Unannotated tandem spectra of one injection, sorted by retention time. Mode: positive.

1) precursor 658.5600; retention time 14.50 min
{"peak_mz": [89.058, 133.088, 177.117, 223.208, 234.188, 261.085, 376.326, 434.266, 441.674, 462.758, 523.462, 576.962, 599.497, 599.540, 601.521, 613.514, 614.486, 618.481, 640.533, 658.565],
 "y": [479, 1534, 432, 479, 479, 575, 1102, 479, 575, 575, 863, 503, 575, 479, 527, 479, 503, 623, 479, 10000]}

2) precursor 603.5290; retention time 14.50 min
{"peak_mz": [125.100, 177.165, 252.167, 254.200, 314.920, 325.211, 436.979, 450.275, 458.970, 525.541, 555.261, 563.476, 603.533],
 "y": [1038, 494, 544, 544, 519, 445, 1013, 766, 469, 445, 544, 519, 10000]}

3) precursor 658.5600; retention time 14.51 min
{"peak_mz": [133.083, 157.047, 207.105, 217.068, 238.188, 240.185, 293.245, 344.936, 515.479, 524.480, 543.424, 553.445, 572.610, 599.538, 613.463, 617.534, 641.543, 642.417],
 "y": [6165, 2999, 5831, 3668, 3166, 6499, 3333, 2999, 3166, 3501, 3668, 3166, 8166, 10000, 4167, 2999, 4167, 3501]}

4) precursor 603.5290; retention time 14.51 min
{"peak_mz": [137.129, 162.100, 195.119, 247.058, 327.195, 477.233, 528.293, 545.968, 547.428, 562.504, 568.601],
 "y": [4184, 4184, 4652, 4884, 4417, 4417, 10000, 4884, 5116, 8833, 5581]}

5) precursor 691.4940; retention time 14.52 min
{"peak_mz": [183.060, 238.137, 296.993, 297.209, 298.284, 365.218, 365.239, 450.299, 471.169, 489.313, 499.468, 525.346, 545.441, 546.467, 574.563, 632.570, 654.552, 655.490],
 "y": [3583, 3583, 3774, 4339, 3774, 3583, 6036, 4152, 3774, 3774, 9435, 5283, 3774, 7357, 3396, 4152, 10000, 3774]}

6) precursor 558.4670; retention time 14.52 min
{"peak_mz": [87.045, 99.077, 189.045, 197.022, 239.013, 241.216, 307.087, 349.207, 415.248, 487.340, 513.196, 548.805, 549.035],
 "y": [4443, 10000, 5334, 3999, 4223, 4223, 9780, 4223, 3999, 7555, 4223, 4223, 4890]}

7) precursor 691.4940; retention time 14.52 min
{"peak_mz": [59.049, 184.072, 217.081, 275.187, 296.163, 330.993, 349.256, 388.242, 394.009, 404.039, 412.717, 428.689, 452.698, 463.308, 464.283, 512.624, 522.987, 544.641, 545.433, 603.631, 612.404, 669.258],
 "y": [2785, 3291, 2912, 4303, 2785, 3038, 3924, 5317, 2659, 3038, 3291, 4558, 3418, 10000, 2659, 2912, 3544, 4177, 3291, 2912, 2785, 7470]}

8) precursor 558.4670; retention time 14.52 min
{"peak_mz": [123.117, 208.094, 269.037, 280.101, 303.243, 306.287, 309.048, 349.116, 445.388, 452.981, 458.400, 475.150, 477.965, 499.458, 548.531],
 "y": [5296, 5883, 5296, 6469, 5296, 7355, 10000, 5296, 5883, 7941, 5589, 5883, 5296, 7941, 8821]}

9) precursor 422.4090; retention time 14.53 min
{"peak_mz": [88.077, 107.970, 165.093, 195.121, 210.086, 224.228, 241.009, 256.269, 320.149, 331.154, 338.228, 340.343, 340.361, 341.362],
 "y": [582, 529, 502, 476, 476, 476, 555, 529, 635, 476, 635, 1276, 10000, 5420]}

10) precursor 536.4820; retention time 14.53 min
{"peak_mz": [83.081, 109.098, 125.139, 130.041, 152.147, 175.034, 222.186, 280.251, 281.047, 281.291, 298.275, 299.258, 299.267, 299.282, 335.231, 409.141, 467.234, 496.371, 518.364],
 "y": [526, 683, 630, 657, 526, 473, 526, 2207, 604, 499, 10000, 511, 552, 1550, 1077, 526, 499, 473, 473]}

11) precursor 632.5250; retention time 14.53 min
{"peak_mz": [121.066, 121.106, 177.113, 221.055, 277.929, 278.243, 334.122, 355.285, 376.973, 428.295, 460.403, 495.437, 514.471, 531.426, 564.504, 587.580, 614.546, 615.464, 620.828],
 "y": [4091, 4543, 4317, 5909, 8181, 4091, 7498, 4091, 9317, 5679, 5679, 7724, 5000, 4317, 4543, 6136, 10000, 4774, 4774]}

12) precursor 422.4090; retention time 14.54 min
{"peak_mz": [62.983, 88.070, 88.078, 132.992, 133.089, 135.101, 229.041, 332.294, 340.338, 340.362, 341.360, 341.384, 362.188, 381.310, 387.131],
 "y": [723, 372, 454, 372, 599, 413, 496, 372, 1310, 10000, 1984, 1549, 516, 434, 496]}

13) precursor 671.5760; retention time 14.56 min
{"peak_mz": [299.258, 305.163, 413.298, 450.450, 459.216, 518.948, 551.503, 583.379, 584.548, 612.528, 613.553, 626.358, 630.374, 659.380],
 "y": [2753, 2608, 3187, 3044, 3477, 2608, 2898, 3623, 4781, 2608, 2753, 2898, 10000, 3187]}

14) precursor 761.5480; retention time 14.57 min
{"peak_mz": [243.151, 275.193, 351.197, 427.415, 483.023, 495.309, 611.269, 676.530, 701.613, 728.615, 730.679, 751.713, 761.557],
 "y": [423, 540, 517, 705, 423, 822, 540, 587, 423, 846, 587, 564, 10000]}

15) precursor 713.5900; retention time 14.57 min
{"peak_mz": [100.112, 125.053, 159.118, 187.001, 191.173, 245.127, 308.233, 357.202, 389.387, 396.251, 450.936, 471.268, 503.299, 506.434, 513.601, 523.469, 524.490, 560.438, 587.930, 616.382, 622.513, 713.582],
 "y": [6756, 10000, 4863, 4863, 5945, 4863, 7567, 7836, 7567, 5405, 8915, 6488, 4863, 8378, 5674, 6756, 6488, 8915, 5405, 4863, 4863, 8104]}

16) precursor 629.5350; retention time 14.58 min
{"peak_mz": [134.090, 144.079, 148.965, 219.159, 221.145, 249.101, 249.216, 261.179, 337.237, 371.227, 417.230, 440.861, 455.221, 515.451, 543.302, 567.422, 567.518, 571.506, 611.420, 611.539, 612.558, 613.468],
 "y": [2413, 4319, 2669, 2541, 2287, 2795, 4827, 2541, 2413, 2541, 4447, 2923, 2541, 2669, 3685, 2541, 2541, 4195, 3177, 10000, 5083, 3431]}

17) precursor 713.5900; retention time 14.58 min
{"peak_mz": [128.070, 233.910, 375.261, 515.395, 523.484, 539.509, 544.427, 601.189, 629.299, 652.523, 654.506, 666.431, 677.397, 677.557, 696.546, 700.468, 713.590],
 "y": [1473, 1937, 1473, 1473, 3332, 2247, 1782, 1473, 1550, 2015, 1395, 1395, 1628, 1782, 2015, 1395, 10000]}

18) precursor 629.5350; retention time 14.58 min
{"peak_mz": [193.082, 195.121, 201.089, 373.138, 411.313, 459.406, 477.498, 483.430, 541.431, 541.518, 543.554, 572.423, 602.286, 611.540, 612.548, 612.567, 629.539],
 "y": [357, 322, 375, 429, 322, 357, 357, 375, 322, 357, 357, 322, 357, 697, 322, 447, 10000]}

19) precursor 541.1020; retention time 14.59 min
{"peak_mz": [89.056, 93.074, 124.116, 134.092, 148.073, 229.219, 252.981, 281.041, 281.224, 300.078, 306.823, 349.699, 371.159, 523.482],
 "y": [5278, 8610, 5278, 5554, 6663, 10000, 5000, 5000, 5000, 5554, 5278, 6944, 5554, 5000]}

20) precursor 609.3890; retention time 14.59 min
{"peak_mz": [155.106, 221.185, 408.393, 424.912, 473.312, 546.422, 568.976, 569.384, 597.163],
 "y": [6002, 6002, 8336, 6002, 10000, 6668, 6002, 6668, 6997]}

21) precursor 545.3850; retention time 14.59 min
{"peak_mz": [110.107, 194.996, 280.109, 419.199, 497.354, 505.429],
 "y": [3638, 3272, 10000, 3638, 4726, 4001]}

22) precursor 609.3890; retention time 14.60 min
{"peak_mz": [142.971, 175.144, 205.164, 231.058, 267.060, 287.157, 299.267, 359.312, 381.279, 386.145, 567.961, 569.393],
 "y": [4614, 4614, 10000, 5897, 4872, 6669, 6152, 4614, 4614, 8207, 5128, 4614]}

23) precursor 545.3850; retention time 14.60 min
{"peak_mz": [197.156, 249.831, 386.021, 389.139, 416.143, 434.300, 516.773, 545.377],
 "y": [3123, 3644, 5207, 3644, 4510, 3297, 5554, 10000]}

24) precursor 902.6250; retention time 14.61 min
{"peak_mz": [99.080, 633.515, 725.679, 730.661, 773.569, 885.669, 887.382, 887.641, 902.613],
 "y": [575, 548, 2164, 630, 521, 575, 740, 548, 10000]}

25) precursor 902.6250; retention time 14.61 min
{"peak_mz": [134.082, 165.118, 251.201, 395.238, 455.285, 461.355, 485.338, 699.496, 733.467, 735.940, 745.478, 747.577, 781.879, 822.773, 862.925, 870.576, 885.716, 902.622],
 "y": [305, 262, 262, 276, 262, 320, 262, 334, 291, 305, 436, 291, 407, 262, 291, 334, 262, 10000]}

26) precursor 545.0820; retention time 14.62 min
{"peak_mz": [96.076, 135.115, 175.030, 189.043, 235.770, 295.177, 402.308, 413.217, 425.258, 429.398, 454.292, 462.448, 462.955, 473.295, 504.992],
 "y": [4703, 3723, 5293, 3723, 3528, 5293, 5098, 4116, 3528, 4902, 3921, 3723, 4116, 3723, 10000]}

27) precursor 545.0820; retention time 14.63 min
{"peak_mz": [184.981, 283.058, 291.055, 305.179, 328.215, 331.145, 349.203, 454.292, 463.196, 464.184, 484.228, 511.157, 545.085],
 "y": [4390, 5123, 6340, 5610, 4877, 5852, 5610, 4877, 5610, 4390, 6340, 4390, 10000]}

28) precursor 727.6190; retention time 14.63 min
{"peak_mz": [261.171, 262.174, 262.186, 263.180, 276.181, 276.199, 321.876, 343.155, 371.377, 374.300, 374.310, 375.297, 375.321, 376.351, 405.348, 427.307, 463.120, 488.451, 585.488, 686.438, 722.227, 727.608],
 "y": [918, 10000, 6794, 1193, 1514, 1285, 872, 1285, 1009, 7424, 2718, 3808, 3534, 1423, 1056, 1560, 1377, 964, 918, 2937, 918, 4291]}

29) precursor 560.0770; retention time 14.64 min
{"peak_mz": [245.078, 252.092, 329.125, 405.220, 505.439, 515.267, 515.431, 542.311, 543.479],
 "y": [5805, 7421, 7098, 6451, 6128, 7738, 8707, 10000, 6128]}

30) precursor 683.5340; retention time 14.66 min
{"peak_mz": [64.979, 166.094, 209.155, 245.148, 355.144, 360.982, 369.360, 430.010, 430.094, 452.279, 460.373, 482.401, 496.017, 620.527, 621.560, 624.466, 643.548],
 "y": [10000, 4166, 4790, 6248, 3750, 5626, 4584, 5000, 5000, 8954, 4374, 5000, 3958, 4374, 4790, 3958, 3958]}

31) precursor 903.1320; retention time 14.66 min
{"peak_mz": [133.983, 374.044, 411.285, 463.479, 477.106, 574.757, 597.213, 616.531, 662.501, 691.525, 732.570, 798.977, 826.353, 844.706, 857.491, 882.822, 885.692],
 "y": [5716, 5000, 4288, 4288, 4288, 5716, 4764, 4764, 5957, 10000, 4288, 5000, 4288, 4764, 5000, 4764, 6192]}

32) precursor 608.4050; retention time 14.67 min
{"peak_mz": [83.094, 252.172, 312.968, 345.122, 351.309, 351.741, 421.211, 429.783, 438.785, 447.312, 468.796, 480.090, 495.253, 497.842, 603.396, 608.408],
 "y": [10000, 5332, 4443, 4666, 6445, 7554, 3999, 4221, 5776, 10000, 4221, 3999, 3999, 3999, 4888, 5557]}

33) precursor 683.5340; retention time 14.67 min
{"peak_mz": [232.041, 236.970, 327.115, 341.017, 506.173, 511.396, 670.778],
 "y": [8073, 6924, 6924, 10000, 7690, 8462, 8073]}

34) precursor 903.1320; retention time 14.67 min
{"peak_mz": [417.220, 645.501, 764.425, 803.587, 822.490, 886.721, 896.483, 901.624, 903.134],
 "y": [913, 667, 703, 773, 773, 878, 807, 913, 10000]}

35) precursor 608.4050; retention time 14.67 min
{"peak_mz": [139.916, 313.696, 357.143, 405.343, 439.024, 523.231, 544.116, 569.379, 591.280],
 "y": [7999, 5248, 10000, 9747, 5000, 5248, 5998, 7001, 6500]}

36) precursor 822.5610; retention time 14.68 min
{"peak_mz": [111.086, 166.081, 198.113, 223.003, 238.049, 256.248, 373.327, 409.142, 439.337, 504.745, 603.307, 605.421, 606.423, 612.900, 621.433, 623.544, 733.548, 737.523, 786.595, 803.986, 806.551, 822.559],
 "y": [1365, 813, 650, 845, 715, 618, 650, 845, 618, 813, 1365, 650, 1008, 910, 683, 780, 813, 780, 650, 683, 780, 10000]}

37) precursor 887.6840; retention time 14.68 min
{"peak_mz": [220.906, 352.226, 510.058, 616.360, 692.466, 723.477, 728.530, 802.964, 837.759, 859.615, 887.681],
 "y": [272, 272, 430, 301, 258, 330, 258, 258, 315, 415, 10000]}

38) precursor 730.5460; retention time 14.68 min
{"peak_mz": [71.090, 261.140, 292.213, 411.319, 427.137, 545.452, 583.574, 613.515, 645.397, 648.966, 648.990, 704.922, 730.540],
 "y": [1279, 947, 853, 4786, 1422, 1042, 1753, 1801, 900, 853, 2038, 3033, 10000]}

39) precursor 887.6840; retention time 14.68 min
{"peak_mz": [183.159, 203.061, 239.182, 291.193, 329.253, 341.157, 367.274, 466.653, 507.366, 531.310, 593.546, 645.123, 717.576, 732.638, 803.667, 805.979, 845.071, 872.021, 887.678],
 "y": [375, 464, 554, 321, 428, 321, 339, 321, 411, 321, 321, 1285, 357, 428, 321, 339, 321, 339, 10000]}

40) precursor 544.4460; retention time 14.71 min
{"peak_mz": [120.987, 212.114, 363.156, 488.383, 516.329],
 "y": [2763, 4343, 3946, 10000, 4474]}

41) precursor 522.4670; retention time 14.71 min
{"peak_mz": [95.089, 96.077, 111.046, 123.117, 124.079, 127.082, 128.066, 128.076, 142.047, 142.082, 182.155, 183.164, 196.179, 204.085, 210.141, 210.151, 211.161, 224.159, 317.951, 328.974, 425.436, 477.013],
 "y": [549, 427, 1688, 569, 875, 427, 811, 4524, 447, 407, 1749, 488, 488, 569, 2397, 10000, 1240, 753, 508, 447, 508, 651]}

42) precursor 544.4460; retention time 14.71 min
{"peak_mz": [131.041, 230.097, 268.097, 272.960, 293.028, 299.257, 319.109, 339.240, 370.996, 426.040, 481.321, 518.326, 527.278],
 "y": [8277, 10000, 6551, 8966, 8966, 6206, 6895, 6206, 8622, 6895, 7240, 6551, 6206]}

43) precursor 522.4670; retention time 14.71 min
{"peak_mz": [67.056, 83.047, 83.084, 101.061, 109.100, 111.045, 128.070, 129.051, 151.152, 182.150, 182.159, 182.166, 192.010, 210.150, 211.144, 211.154, 211.207, 223.059, 223.085, 224.165, 238.197, 315.131],
 "y": [568, 591, 544, 473, 450, 591, 3953, 473, 473, 521, 1483, 742, 1112, 10000, 963, 1523, 804, 473, 615, 473, 686, 662]}

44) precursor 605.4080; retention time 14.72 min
{"peak_mz": [218.951, 367.935, 419.315, 421.444, 422.200, 437.054, 505.540, 605.412],
 "y": [722, 883, 1003, 722, 722, 763, 1767, 10000]}

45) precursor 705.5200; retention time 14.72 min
{"peak_mz": [151.120, 153.124, 168.068, 185.142, 191.180, 197.082, 265.167, 353.203, 475.297, 477.338, 531.489, 538.186, 554.356, 591.391, 621.434, 646.950, 665.455, 680.604, 684.489, 692.445, 705.529],
 "y": [320, 230, 358, 562, 256, 447, 396, 230, 307, 281, 281, 230, 307, 332, 281, 294, 499, 256, 320, 281, 10000]}

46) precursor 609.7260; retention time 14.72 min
{"peak_mz": [117.087, 171.144, 213.119, 215.152, 311.292, 341.820, 400.204, 401.255, 418.380, 452.346, 495.329, 527.962, 569.373, 604.916],
 "y": [4499, 5999, 4499, 8247, 5999, 4499, 5249, 8745, 10000, 5999, 4748, 5498, 4499, 6501]}

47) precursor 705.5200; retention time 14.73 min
{"peak_mz": [95.085, 177.087, 222.089, 358.082, 405.360, 411.112, 418.374, 449.292, 449.310, 463.303, 480.367, 513.739, 537.194, 549.408, 551.333, 567.399, 579.459, 619.463, 620.446, 659.498, 663.490, 705.517],
 "y": [691, 454, 454, 540, 389, 605, 454, 734, 432, 1058, 626, 475, 518, 605, 540, 561, 1166, 691, 432, 669, 583, 10000]}

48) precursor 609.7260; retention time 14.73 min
{"peak_mz": [263.201, 353.325, 367.103, 410.152, 470.961, 478.365, 511.297, 529.008, 529.179, 537.365, 594.834, 604.971],
 "y": [10000, 9229, 4614, 4614, 5128, 7947, 5383, 7436, 4869, 6154, 5128, 6920]}

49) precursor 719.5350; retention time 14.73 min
{"peak_mz": [113.064, 205.056, 237.951, 308.057, 322.253, 347.329, 388.279, 442.294, 466.294, 482.143, 545.464, 600.528, 651.929, 657.389, 662.390, 665.170, 679.498, 691.528],
 "y": [3509, 6664, 4736, 3332, 5962, 3157, 4209, 3157, 5438, 3509, 10000, 3509, 3157, 3683, 3860, 3509, 3157, 4034]}

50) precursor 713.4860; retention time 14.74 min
{"peak_mz": [163.111, 191.027, 238.075, 301.207, 348.893, 393.049, 471.266, 485.285, 588.961, 654.475, 668.423, 672.618, 695.606, 713.488],
 "y": [191, 223, 212, 191, 202, 372, 414, 287, 202, 212, 234, 212, 297, 10000]}

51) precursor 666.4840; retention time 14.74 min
{"peak_mz": [218.116, 277.924, 378.023, 399.246, 439.422, 554.327, 631.556, 648.541, 649.505, 666.491],
 "y": [476, 431, 544, 975, 453, 408, 681, 453, 681, 10000]}

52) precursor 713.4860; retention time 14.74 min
{"peak_mz": [129.027, 147.000, 205.088, 221.226, 441.303, 457.252, 458.249, 464.070, 527.358, 545.170, 596.630, 602.902, 651.539, 665.273, 673.545, 692.492, 713.496],
 "y": [178, 208, 178, 228, 267, 198, 178, 218, 247, 178, 277, 446, 257, 178, 238, 1060, 10000]}

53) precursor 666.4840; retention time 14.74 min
{"peak_mz": [57.026, 217.044, 332.031, 546.396, 562.446, 604.542, 621.397, 626.430, 651.750, 666.492],
 "y": [540, 440, 520, 460, 480, 400, 380, 440, 420, 10000]}

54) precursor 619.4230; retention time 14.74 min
{"peak_mz": [90.977, 113.134, 169.051, 254.043, 357.000, 380.967, 401.402, 407.283, 467.150, 515.308, 535.075, 537.933, 565.336, 574.593, 577.231],
 "y": [4447, 5743, 4259, 7594, 3706, 7037, 4447, 3890, 3519, 5925, 5000, 3334, 10000, 3706, 8706]}

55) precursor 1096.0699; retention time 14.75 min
{"peak_mz": [455.110, 559.520, 560.519, 560.746, 1096.057],
 "y": [378, 10000, 4495, 311, 478]}

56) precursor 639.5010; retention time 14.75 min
{"peak_mz": [177.170, 196.131, 254.239, 266.957, 293.102, 329.253, 495.451, 508.187, 537.525, 573.147, 622.404],
 "y": [6502, 5250, 5000, 6751, 10000, 4501, 5000, 8748, 5000, 7250, 5998]}

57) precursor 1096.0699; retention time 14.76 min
{"peak_mz": [559.513, 560.520, 1010.980],
 "y": [10000, 3120, 386]}

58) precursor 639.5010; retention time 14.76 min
{"peak_mz": [140.151, 328.348, 336.231, 413.973, 439.211, 489.240, 531.854, 577.511, 595.165, 596.491, 611.392],
 "y": [7175, 5221, 4350, 3915, 5871, 3915, 5654, 5871, 10000, 3915, 4350]}

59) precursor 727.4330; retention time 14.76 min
{"peak_mz": [155.106, 175.135, 193.199, 197.190, 203.052, 231.062, 233.178, 262.176, 276.196, 303.156, 318.944, 321.209, 354.082, 361.317, 369.157, 374.310, 375.321, 376.324, 402.283, 555.435, 586.507, 685.437],
 "y": [638, 608, 1155, 547, 577, 608, 912, 10000, 547, 547, 608, 912, 638, 942, 547, 1307, 1003, 699, 638, 1064, 760, 851]}

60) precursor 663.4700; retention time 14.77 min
{"peak_mz": [85.108, 165.165, 303.150, 341.331, 431.286, 495.258, 496.267, 524.333, 527.386, 551.333, 586.036, 596.391, 608.384, 636.384],
 "y": [10000, 2651, 4819, 2168, 2290, 2410, 2290, 2529, 2771, 5059, 2410, 2168, 2290, 2290]}

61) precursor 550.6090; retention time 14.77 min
{"peak_mz": [83.087, 151.103, 209.834, 272.258, 302.300, 326.319, 336.215, 411.308, 505.310, 532.469, 541.148],
 "y": [5000, 6084, 10000, 4564, 4783, 8478, 5434, 3911, 4128, 4347, 5434]}

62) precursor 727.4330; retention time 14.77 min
{"peak_mz": [191.013, 193.111, 203.058, 233.191, 248.159, 261.175, 262.183, 347.315, 374.298, 374.312, 375.300, 375.318, 405.345, 413.852, 430.107, 571.517, 574.504, 624.317, 645.510, 684.620, 684.812, 687.454],
 "y": [5923, 2429, 2233, 3497, 1942, 10000, 8059, 2039, 7748, 4105, 3497, 3399, 1942, 2720, 3982, 2137, 2330, 2330, 3497, 3011, 2623, 5267]}

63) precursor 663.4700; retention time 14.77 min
{"peak_mz": [125.135, 215.147, 223.147, 356.062, 421.298, 435.310, 495.262, 508.977, 542.066, 543.326, 551.312, 595.490, 601.465, 602.853, 607.405, 608.412, 623.429, 663.475],
 "y": [1715, 1544, 1629, 2830, 1801, 1887, 1544, 1715, 1544, 1629, 1887, 1801, 1544, 3087, 6947, 2059, 2316, 10000]}

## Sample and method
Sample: run type: blank
Study: CoverCrop RootExudates LCMS/MS DDA
